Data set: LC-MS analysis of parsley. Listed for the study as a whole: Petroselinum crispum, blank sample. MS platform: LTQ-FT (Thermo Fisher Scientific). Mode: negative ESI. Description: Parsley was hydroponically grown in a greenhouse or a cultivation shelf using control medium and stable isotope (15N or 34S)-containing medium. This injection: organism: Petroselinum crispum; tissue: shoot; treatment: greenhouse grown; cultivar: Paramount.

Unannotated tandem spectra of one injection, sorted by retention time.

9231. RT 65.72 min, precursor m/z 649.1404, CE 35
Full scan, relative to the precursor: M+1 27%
Product m/z;Relative intensity
235.100;9
236.146;2
249.260;3
253.119;8
254.029;5
269.232;2
287.189;2
288.180;2
305.216;3
313.197;3
323.187;2
393.204;1
397.136;63
398.133;81
399.202;4
415.145;33
416.261;33
417.268;2
435.203;1
458.332;2
469.518;2
486.106;1
527.226;1
536.055;2
561.539;2
588.170;4
589.563;2
595.567;2
602.669;2
603.984;3
605.239;100
610.439;3
616.744;2
621.278;2
630.396;4
631.252;3

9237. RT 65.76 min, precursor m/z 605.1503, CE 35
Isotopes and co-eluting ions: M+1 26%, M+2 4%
Product m/z;Relative intensity
269.061;100
311.075;5
443.190;5
455.188;3
473.145;29
545.264;32
563.260;66

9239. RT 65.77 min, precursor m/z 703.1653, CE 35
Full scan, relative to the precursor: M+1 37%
Product m/z;Relative intensity
451.376;2
514.147;2
515.538;2
549.157;1
583.387;2
615.967;1
617.520;3
618.278;9
639.305;1
642.705;1
656.978;1
659.508;23
660.206;100
672.321;1

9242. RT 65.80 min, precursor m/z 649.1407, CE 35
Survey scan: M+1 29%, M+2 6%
Product m/z;Relative intensity
253.137;1
254.223;1
287.903;1
319.160;1
397.194;14
398.173;14
399.188;2
415.144;5
416.110;12
587.405;2
603.370;1
605.151;100
606.043;2
607.035;2
630.836;1
631.444;3

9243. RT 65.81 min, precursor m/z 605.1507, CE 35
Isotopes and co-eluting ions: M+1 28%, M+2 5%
Product m/z;Relative intensity
268.073;2
269.120;100
311.032;5
431.043;1
443.228;5
455.422;2
473.264;38
545.288;41
563.277;73

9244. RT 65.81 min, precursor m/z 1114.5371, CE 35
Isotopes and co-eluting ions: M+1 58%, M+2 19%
Product m/z;Relative intensity
325.242;7
350.170;1
351.318;2
397.281;2
400.230;1
415.102;3
585.406;1
639.592;1
640.605;1
687.319;2
705.330;14
706.553;3
723.406;2
731.310;2
749.393;6
767.419;1
790.268;2
836.148;4
854.290;5
873.094;2
900.471;2
952.318;2
966.572;3
983.582;10
995.438;5
1009.393;66
1010.168;1
1027.394;100
1028.050;1
1035.256;2
1036.469;2
1039.280;1
1053.382;5
1070.515;21
1096.373;76
1097.410;3

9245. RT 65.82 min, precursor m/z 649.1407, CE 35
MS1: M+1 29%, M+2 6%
Product m/z;Relative intensity
184.092;3
281.268;1
299.206;3
314.877;4
361.041;2
374.998;1
398.303;4
469.477;2
509.970;1
541.191;2
558.014;4
564.294;2
590.191;4
591.208;2
594.646;1
595.364;3
602.997;4
604.344;12
605.280;18
606.208;100
617.129;2
619.774;3
628.252;2
631.283;4
632.540;2

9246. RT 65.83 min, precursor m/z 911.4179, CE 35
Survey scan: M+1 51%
Product m/z;Relative intensity
265.207;1
458.320;10
476.222;6
563.414;5
635.244;2
705.384;1
708.367;3
780.450;13
795.324;100
795.943;1
796.652;1
824.350;13
842.941;1
849.753;2
850.673;1
867.462;66
879.303;1
893.295;2

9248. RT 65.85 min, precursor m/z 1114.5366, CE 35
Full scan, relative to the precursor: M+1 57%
Product m/z;Relative intensity
325.280;9
350.405;2
397.179;4
399.308;1
415.247;2
507.527;1
529.524;2
543.323;2
688.351;1
705.297;14
706.170;2
723.364;4
731.352;6
749.393;5
790.629;1
836.251;8
841.131;2
854.414;3
900.560;2
952.463;3
966.551;3
977.444;1
982.722;3
983.343;12
995.596;2
1009.514;78
1025.678;2
1027.404;90
1028.077;2
1053.550;10
1070.486;22
1078.347;2
1082.464;1
1096.440;100
1097.322;4
1098.069;1

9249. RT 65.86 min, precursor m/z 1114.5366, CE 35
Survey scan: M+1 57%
Product m/z;Relative intensity
325.209;6
326.166;2
398.175;4
415.250;1
658.128;2
705.215;12
706.378;9
707.099;2
723.361;3
724.422;2
749.490;4
750.397;6
812.683;2
819.453;1
822.843;1
836.227;2
837.306;6
855.282;3
866.556;1
953.589;2
975.729;2
984.428;13
988.379;2
996.320;4
1009.907;22
1010.529;44
1026.827;2
1027.559;24
1028.429;79
1037.784;2
1053.296;2
1054.576;9
1071.302;30
1085.329;2
1097.363;100
1098.351;3

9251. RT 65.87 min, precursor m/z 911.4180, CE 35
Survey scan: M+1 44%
Product m/z;Relative intensity
458.272;11
476.382;2
504.446;1
563.330;1
631.631;1
708.526;2
780.334;9
780.950;1
795.320;100
796.142;2
808.925;2
824.235;12
849.269;1
850.387;1
866.796;8
867.476;62
893.422;1

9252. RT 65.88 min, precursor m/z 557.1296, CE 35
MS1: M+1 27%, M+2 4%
Product m/z;Relative intensity
349.101;3
471.138;2
497.313;1
511.053;2
513.097;100
535.059;2
